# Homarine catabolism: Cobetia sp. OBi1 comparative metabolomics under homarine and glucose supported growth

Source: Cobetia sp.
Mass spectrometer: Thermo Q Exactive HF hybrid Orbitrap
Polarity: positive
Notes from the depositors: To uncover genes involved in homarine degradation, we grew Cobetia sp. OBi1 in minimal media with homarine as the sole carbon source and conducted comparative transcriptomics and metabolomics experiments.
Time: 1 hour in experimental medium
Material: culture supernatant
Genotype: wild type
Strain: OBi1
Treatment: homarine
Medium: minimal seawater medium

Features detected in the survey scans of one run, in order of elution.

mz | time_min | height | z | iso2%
442.869 | 4.48 | 2.1e4 | - | -
97.085 | 4.48 | 2.0e4 | - | -
182.045 | 4.48 | 1.8e4 | - | -
113.059 | 4.49 | 1.2e5 | - | -
98.985 | 4.49 | 9.0e4 | - | -
368.048 | 4.49 | 3.9e4 | - | -
134.097 | 4.49 | 3.5e4 | - | -
134.091 | 4.49 | 2.6e4 | - | -
153.103 | 4.49 | 2.5e4 | - | -
189.135 | 4.49 | 2.4e4 | - | -
108.045 | 4.49 | 2.4e4 | - | -
143.155 | 4.51 | 6.7e4 | - | -
262.144 | 4.51 | 3.5e4 | - | -
143.082 | 4.51 | 3.0e4 | - | -
214.984 | 4.51 | 2.4e4 | - | -
241.004 | 4.51 | 2.4e4 | - | -
135.102 | 4.51 | 2.3e4 | - | -
219.048 | 4.51 | 2.2e4 | - | -
232.155 | 4.51 | 2.1e4 | - | -
268.060 | 4.51 | 2.0e4 | - | -
273.127 | 4.51 | 1.9e4 | - | -
105.045 | 4.52 | 7.0e4 | - | -
135.121 | 4.52 | 3.1e4 | - | -
126.103 | 4.52 | 2.6e4 | - | -
332.186 | 4.52 | 2.3e4 | - | -
144.080 | 4.52 | 2.3e4 | - | -
444.868 | 4.52 | 2.2e4 | - | -
286.160 | 4.54 | 8.1e4 | - | -
113.046 | 4.54 | 3.1e4 | - | -
157.097 | 4.54 | 2.6e4 | - | -
314.147 | 4.54 | 2.6e4 | - | -
198.113 | 4.54 | 2.2e4 | - | -
257.153 | 4.55 | 9.4e4 | - | -
86.097 | 4.55 | 5.1e4 | - | -
128.107 | 4.55 | 3.3e4 | - | -
165.076 | 4.55 | 3.2e4 | - | -
106.066 | 4.55 | 3.1e4 | - | -
156.139 | 4.55 | 2.4e4 | - | -
84.045 | 4.55 | 2.1e4 | - | -
196.170 | 4.55 | 2.0e4 | - | -
